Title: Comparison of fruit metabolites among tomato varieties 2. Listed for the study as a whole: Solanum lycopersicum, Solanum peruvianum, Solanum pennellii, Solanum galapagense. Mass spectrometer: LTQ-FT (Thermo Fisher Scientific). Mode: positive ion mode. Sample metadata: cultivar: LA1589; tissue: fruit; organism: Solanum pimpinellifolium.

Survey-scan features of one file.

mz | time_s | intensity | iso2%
810.377 | 947 | 1.2e4 | -
516.176 | 947 | 1.2e4 | -
377.041 | 949 | 5.1e4 | -
379.038 | 949 | 4.8e4 | -
904.242 | 949 | 2.8e4 | -
540.946 | 949 | 2.6e4 | -
399.186 | 949 | 2.5e4 | -
171.076 | 949 | 1.4e4 | -
199.029 | 949 | 7.5e3 | -
810.446 | 949 | 5.1e3 | -
413.141 | 951 | 7.5e4 | -
503.146 | 951 | 1.8e4 | -
381.035 | 951 | 1.3e4 | -
1103.700 | 951 | 1.1e4 | -
1495.777 | 951 | 9.1e3 | -
499.202 | 952 | 7.7e4 | -
448.194 | 952 | 3.6e4 | -
249.206 | 952 | 3.0e4 | -
470.357 | 952 | 4.4e3 | -
847.243 | 954 | 4.3e4 | -
294.264 | 954 | 2.8e4 | -
818.913 | 954 | 1.5e4 | -
373.149 | 956 | 2.9e4 | -
556.149 | 958 | 8.4e4 | -
142.097 | 958 | 4.6e4 | -
493.155 | 958 | 3.0e4 | -
224.186 | 958 | 1.1e4 | -
325.113 | 960 | 4.2e4 | -
475.166 | 960 | 3.3e4 | -
457.148 | 960 | 2.6e4 | -
380.043 | 960 | 6.5e3 | -
378.039 | 961 | 2.5e4 | -
610.295 | 963 | 1.2e4 | -
355.102 | 965 | 2.4e4 | -
235.144 | 965 | 1.8e4 | -
171.076 | 965 | 1.1e4 | -
377.041 | 967 | 5.4e4 | -
198.185 | 967 | 1.6e4 | -
239.212 | 967 | 1.1e4 | -
173.128 | 967 | 9.8e3 | -
1101.659 | 967 | 8.1e3 | -
207.113 | 967 | 7.2e3 | -
142.097 | 969 | 4.7e4 | -
575.245 | 969 | 3.8e4 | -
592.281 | 969 | 3.1e4 | -
294.264 | 969 | 2.3e4 | -
207.159 | 969 | 1.1e4 | -
382.029 | 969 | 9.1e3 | -
517.155 | 971 | 6.8e4 | -
540.612 | 971 | 3.2e4 | -
541.281 | 971 | 1.5e4 | -
379.038 | 972 | 5.3e4 | -
142.098 | 972 | 4.0e4 | -
804.202 | 972 | 3.7e4 | -
343.102 | 974 | 4.6e4 | -
384.129 | 974 | 3.6e4 | -
235.182 | 978 | 2.1e4 | -
1335.138 | 982 | 5.4e4 | -
639.221 | 985 | 7.0e4 | -
711.260 | 985 | 5.4e4 | -
453.296 | 985 | 5.3e4 | -
188.071 | 985 | 4.7e4 | -
206.094 | 985 | 2.5e4 | -
610.211 | 987 | 1.4e4 | -
379.044 | 987 | 1.1e4 | -
623.245 | 988 | 6.9e4 | -
649.284 | 988 | 5.8e4 | -
626.230 | 988 | 4.5e4 | -
378.029 | 988 | 3.6e4 | -
325.113 | 988 | 2.9e4 | -
445.201 | 990 | 3.5e4 | -
143.118 | 990 | 1.1e4 | -
142.098 | 992 | 4.8e4 | -
252.217 | 992 | 1.2e4 | -
249.206 | 994 | 2.7e4 | -
266.233 | 995 | 2.8e4 | -
540.947 | 995 | 2.4e4 | -
627.155 | 997 | 8.4e4 | -
236.184 | 997 | 3.9e4 | -
377.041 | 999 | 4.9e4 | -
362.143 | 999 | 4.7e4 | -
810.380 | 999 | 1.3e4 | -
308.001 | 999 | 1.2e4 | -
207.149 | 1000 | 5.3e4 | -
666.239 | 1000 | 4.7e4 | -
1102.700 | 1000 | 3.0e4 | -
549.208 | 1000 | 2.1e4 | -
171.076 | 1000 | 9.3e3 | -
953.393 | 1002 | 4.4e4 | -
706.256 | 1002 | 4.4e4 | -
329.123 | 1002 | 2.9e4 | -
982.473 | 1002 | 2.2e4 | -
345.114 | 1002 | 1.7e4 | -
198.186 | 1002 | 1.2e4 | -
610.297 | 1002 | 9.3e3 | -
224.092 | 1004 | 4.4e4 | -
249.206 | 1004 | 3.1e4 | -
609.250 | 1004 | 1.9e4 | -
1118.724 | 1004 | 1.8e4 | -
324.207 | 1004 | 1.2e4 | -
329.123 | 1005 | 6.6e4 | -
626.266 | 1005 | 5.7e4 | -
609.229 | 1005 | 5.5e4 | -
612.208 | 1005 | 1.1e4 | -
346.150 | 1007 | 3.2e4 | -
294.264 | 1007 | 1.8e4 | -
1103.704 | 1009 | 1.1e4 | -
309.998 | 1009 | 1.0e4 | -
613.170 | 1012 | 3.5e4 | -
546.248 | 1012 | 2.1e4 | -
818.914 | 1012 | 1.3e4 | -
249.206 | 1014 | 3.2e4 | -
810.884 | 1014 | 1.2e4 | -
613.158 | 1014 | 7.4e3 | -
561.167 | 1017 | 6.0e4 | -
142.097 | 1017 | 5.9e4 | -
294.264 | 1017 | 2.7e4 | -
467.119 | 1019 | 8.4e4 | -
545.245 | 1019 | 4.8e4 | -
900.260 | 1019 | 2.9e4 | -
379.035 | 1019 | 1.0e4 | -
689.230 | 1021 | 6.1e4 | -
345.118 | 1021 | 5.1e4 | -
362.145 | 1021 | 4.4e4 | -
224.186 | 1021 | 1.0e4 | -
142.098 | 1023 | 4.8e4 | -
325.113 | 1023 | 3.6e4 | -
143.118 | 1023 | 1.5e4 | -
220.100 | 1023 | 1.2e4 | -
1119.730 | 1023 | 1.0e4 | -
1123.677 | 1023 | 9.7e3 | -
450.198 | 1025 | 7.1e4 | -
433.171 | 1025 | 6.3e4 | -
528.172 | 1025 | 2.1e4 | -
541.283 | 1025 | 7.3e3 | -
236.114 | 1029 | 9.2e3 | -
274.202 | 1030 | 3.1e4 | -
324.208 | 1030 | 8.3e3 | -
171.076 | 1032 | 1.1e4 | -
295.139 | 1034 | 2.9e4 | -
408.179 | 1035 | 2.6e4 | -
142.098 | 1037 | 5.5e4 | -
435.124 | 1037 | 4.1e4 | -
549.246 | 1039 | 5.8e4 | -
307.175 | 1039 | 4.0e4 | -
759.237 | 1039 | 3.1e4 | -
195.088 | 1039 | 1.5e4 | -
359.095 | 1039 | 6.6e3 | -
543.156 | 1043 | 5.9e4 | -
239.212 | 1043 | 1.1e4 | -
406.164 | 1045 | 4.0e4 | -
171.077 | 1045 | 8.4e3 | -
1119.727 | 1045 | 8.3e3 | -
327.107 | 1047 | 4.3e4 | -
236.184 | 1047 | 4.2e4 | -
249.206 | 1047 | 3.3e4 | -
409.307 | 1047 | 2.9e4 | -
469.354 | 1047 | 1.8e4 | -
537.125 | 1047 | 1.4e4 | -
487.208 | 1049 | 4.6e4 | -
719.187 | 1049 | 2.3e4 | -
613.795 | 1049 | 2.3e4 | -
345.118 | 1049 | 1.7e4 | -
344.134 | 1051 | 7.3e4 | -
142.098 | 1051 | 5.8e4 | -
435.123 | 1051 | 4.4e4 | -
874.258 | 1051 | 2.2e4 | -
579.229 | 1054 | 6.6e4 | -
487.186 | 1054 | 2.5e4 | -
609.300 | 1054 | 1.1e4 | -
651.215 | 1056 | 6.9e4 | -
406.165 | 1056 | 5.5e4 | -
195.088 | 1058 | 1.4e4 | -
619.211 | 1060 | 2.4e4 | -
623.318 | 1062 | 8.2e4 | -
142.098 | 1062 | 6.9e4 | -
857.421 | 1062 | 3.1e4 | -
325.113 | 1062 | 2.5e4 | -
295.103 | 1062 | 2.5e4 | -
457.150 | 1062 | 2.0e4 | -
615.817 | 1062 | 9.3e3 | -
791.852 | 1064 | 5.0e4 | -
742.230 | 1065 | 6.1e4 | -
379.039 | 1065 | 4.7e4 | -
362.145 | 1067 | 3.6e4 | -
1097.316 | 1067 | 2.6e4 | -
413.197 | 1067 | 1.5e4 | -
235.175 | 1067 | 5.9e3 | -
825.400 | 1069 | 6.8e4 | -
413.203 | 1069 | 6.6e4 | -
757.316 | 1069 | 6.1e4 | -
699.216 | 1069 | 6.1e4 | -
430.230 | 1069 | 2.2e4 | -
217.155 | 1069 | 2.1e4 | -
207.159 | 1069 | 1.2e4 | -
266.233 | 1070 | 2.7e4 | -
389.218 | 1070 | 2.6e4 | -
709.200 | 1072 | 7.6e4 | -
963.382 | 1072 | 5.5e4 | -
1063.297 | 1072 | 3.9e4 | -
294.264 | 1072 | 2.4e4 | -
987.467 | 1072 | 2.4e4 | -
372.126 | 1072 | 1.6e4 | -
377.038 | 1072 | 9.0e3 | -
377.042 | 1074 | 4.6e4 | -
249.206 | 1075 | 2.8e4 | -
195.088 | 1075 | 1.3e4 | -
857.419 | 1077 | 3.7e4 | -
308.001 | 1077 | 1.1e4 | -
311.113 | 1078 | 6.3e4 | -
486.201 | 1078 | 2.7e4 | -
609.271 | 1080 | 5.7e4 | -
810.900 | 1080 | 2.0e4 | -
810.936 | 1080 | 1.3e4 | -
810.883 | 1080 | 1.1e4 | -
142.097 | 1082 | 5.3e4 | -
492.180 | 1082 | 1.5e4 | -
249.206 | 1084 | 3.3e4 | -
266.233 | 1084 | 2.7e4 | -
525.291 | 1084 | 1.3e4 | -
1119.727 | 1084 | 9.1e3 | -
610.297 | 1084 | 7.5e3 | -
935.383 | 1086 | 1.9e4 | -
973.968 | 1086 | 1.8e4 | -
610.213 | 1086 | 1.8e4 | -
206.079 | 1086 | 8.6e3 | -
142.098 | 1088 | 5.3e4 | -
415.119 | 1088 | 5.2e4 | -
451.124 | 1088 | 2.8e4 | -
327.105 | 1088 | 1.9e4 | -
252.217 | 1088 | 1.2e4 | -
631.247 | 1090 | 7.3e4 | -
521.130 | 1090 | 4.1e4 | -
411.114 | 1090 | 3.0e4 | -
491.213 | 1092 | 7.2e4 | -
716.835 | 1092 | 3.6e4 | -
811.401 | 1092 | 9.6e3 | -
1101.661 | 1092 | 7.4e3 | -
142.098 | 1094 | 6.6e4 | -
469.354 | 1094 | 1.5e4 | -
224.186 | 1094 | 1.2e4 | -
812.445 | 1096 | 5.8e4 | -
447.181 | 1096 | 2.1e4 | -
294.264 | 1096 | 2.1e4 | -
811.922 | 1096 | 2.1e4 | -
1118.728 | 1096 | 1.5e4 | -
353.084 | 1097 | 4.6e4 | -
381.036 | 1097 | 1.9e4 | -
239.212 | 1097 | 1.2e4 | -
810.938 | 1097 | 1.0e4 | -
379.039 | 1099 | 5.3e4 | -
504.188 | 1099 | 2.3e4 | -
810.378 | 1099 | 1.5e4 | -
597.172 | 1101 | 8.5e4 | -
614.210 | 1101 | 8.1e4 | -
273.076 | 1101 | 4.7e4 | -
457.157 | 1103 | 6.0e4 | -
952.520 | 1103 | 2.3e4 | -
411.114 | 1104 | 5.9e4 | -
847.258 | 1104 | 3.3e4 | -
325.113 | 1106 | 1.6e4 | -
619.214 | 1109 | 5.4e4 | -
295.103 | 1109 | 3.1e4 | -
1228.546 | 1109 | 2.7e4 | -
533.777 | 1109 | 2.5e4 | -
378.044 | 1109 | 1.2e4 | -
142.098 | 1111 | 6.8e4 | -
325.114 | 1111 | 6.5e4 | -
624.288 | 1111 | 1.7e4 | -
445.135 | 1117 | 6.8e4 | -
377.042 | 1117 | 5.2e4 | -
225.076 | 1117 | 3.9e4 | -
447.151 | 1117 | 3.5e4 | -
236.092 | 1117 | 3.3e4 | -
195.088 | 1117 | 1.4e4 | -
818.414 | 1117 | 1.3e4 | -
379.039 | 1119 | 4.6e4 | -
1101.700 | 1119 | 3.3e4 | -
266.233 | 1119 | 3.2e4 | -
469.355 | 1119 | 2.1e4 | -
249.206 | 1121 | 3.2e4 | -
378.040 | 1121 | 2.9e4 | -
1119.729 | 1121 | 1.6e4 | -
309.998 | 1124 | 1.1e4 | -
597.182 | 1126 | 7.7e4 | -
142.098 | 1126 | 6.4e4 | -
363.238 | 1126 | 1.0e4 | -
540.948 | 1128 | 3.1e4 | -
810.398 | 1130 | 2.3e4 | -
409.244 | 1130 | 1.2e4 | -
810.436 | 1130 | 9.2e3 | -
198.185 | 1132 | 1.4e4 | -
429.098 | 1132 | 1.4e4 | -
308.001 | 1132 | 1.4e4 | -
610.213 | 1132 | 1.3e4 | -
540.613 | 1134 | 3.5e4 | -
359.170 | 1134 | 2.7e4 | -
610.274 | 1134 | 1.8e4 | -
236.114 | 1134 | 9.2e3 | -
249.203 | 1134 | 7.3e3 | -
376.043 | 1136 | 2.7e4 | -
1118.727 | 1136 | 1.7e4 | -
359.751 | 1136 | 1.4e4 | -
1123.679 | 1136 | 1.3e4 | -
382.030 | 1136 | 1.0e4 | -
324.207 | 1136 | 8.8e3 | -
810.937 | 1136 | 8.3e3 | -
469.349 | 1138 | 8.2e3 | -
415.121 | 1142 | 2.2e4 | -
818.917 | 1142 | 1.1e4 | -
636.298 | 1145 | 1.7e4 | -
224.186 | 1147 | 1.3e4 | -
845.238 | 1149 | 8.1e4 | -
966.441 | 1149 | 6.6e4 | -
499.203 | 1149 | 5.5e4 | -
725.349 | 1149 | 5.2e4 | -
309.998 | 1149 | 1.4e4 | -
207.159 | 1149 | 1.3e4 | -
142.098 | 1151 | 7.0e4 | -
304.248 | 1151 | 5.9e4 | -
249.206 | 1151 | 3.6e4 | -
516.230 | 1151 | 2.7e4 | -
411.109 | 1151 | 2.1e4 | -
611.288 | 1151 | 2.1e4 | -
811.921 | 1153 | 2.3e4 | -
381.036 | 1155 | 1.9e4 | -
454.130 | 1158 | 6.7e4 | -
504.180 | 1158 | 6.3e4 | -
236.184 | 1158 | 4.3e4 | -
380.029 | 1158 | 1.4e4 | -
1279.620 | 1160 | 7.2e4 | -
295.103 | 1162 | 3.4e4 | -
1108.567 | 1170 | 6.9e4 | -
458.160 | 1170 | 6.4e4 | -
554.773 | 1170 | 5.8e4 | -
814.493 | 1170 | 5.6e4 | -
325.114 | 1170 | 4.6e4 | -
457.149 | 1170 | 4.4e4 | -
636.287 | 1172 | 7.5e4 | -
569.790 | 1173 | 7.4e4 | -
976.901 | 1181 | 5.7e4 | -
550.215 | 1181 | 5.2e4 | -
683.197 | 1183 | 5.6e4 | -
266.233 | 1185 | 2.9e4 | -
235.184 | 1185 | 1.1e4 | -
534.775 | 1188 | 6.3e4 | -
473.202 | 1190 | 7.5e4 | -
378.031 | 1192 | 4.5e4 | -
490.230 | 1192 | 3.0e4 | -
294.264 | 1192 | 2.0e4 | -
594.403 | 1194 | 7.8e4 | -
523.131 | 1196 | 4.9e4 | -
379.040 | 1196 | 4.6e4 | -
609.302 | 1196 | 8.6e3 | -
810.899 | 1198 | 1.5e4 | -
142.098 | 1199 | 8.0e4 | -
535.277 | 1201 | 7.2e4 | -
266.233 | 1201 | 2.8e4 | -
469.355 | 1201 | 1.7e4 | -
207.159 | 1201 | 1.1e4 | -
1495.784 | 1203 | 1.6e4 | -
612.124 | 1205 | 1.0e4 | -
202.090 | 1206 | 7.6e4 | -
594.392 | 1206 | 3.6e4 | -
381.036 | 1208 | 2.0e4 | -
243.116 | 1211 | 5.6e4 | -
435.123 | 1211 | 2.6e4 | -
411.114 | 1213 | 3.6e4 | -
308.001 | 1214 | 1.1e4 | -
353.124 | 1216 | 6.5e4 | -
379.039 | 1216 | 4.3e4 | -
537.125 | 1216 | 3.8e4 | -
347.170 | 1216 | 3.6e4 | -
236.184 | 1218 | 4.6e4 | -
715.339 | 1218 | 4.1e4 | -
234.116 | 1218 | 1.7e4 | -
469.354 | 1220 | 1.8e4 | -
377.042 | 1221 | 5.4e4 | -
252.087 | 1223 | 4.6e4 | -
610.274 | 1223 | 1.9e4 | -
445.171 | 1223 | 1.5e4 | -
818.914 | 1223 | 1.4e4 | -
487.218 | 1225 | 2.0e4 | -
629.338 | 1225 | 1.6e4 | -
143.118 | 1225 | 1.3e4 | -
924.120 | 1227 | 5.8e4 | -
540.947 | 1227 | 3.0e4 | -
810.898 | 1227 | 1.8e4 | -
198.185 | 1227 | 1.6e4 | -
337.092 | 1229 | 1.9e4 | -
462.176 | 1230 | 8.7e4 | -
379.039 | 1230 | 5.1e4 | -
266.233 | 1230 | 3.2e4 | -
435.124 | 1230 | 2.2e4 | -
224.186 | 1230 | 1.6e4 | -
612.209 | 1230 | 1.1e4 | -
273.076 | 1232 | 2.4e4 | -
578.406 | 1234 | 7.4e4 | -
611.288 | 1234 | 2.3e4 | -
609.299 | 1236 | 8.4e3 | -
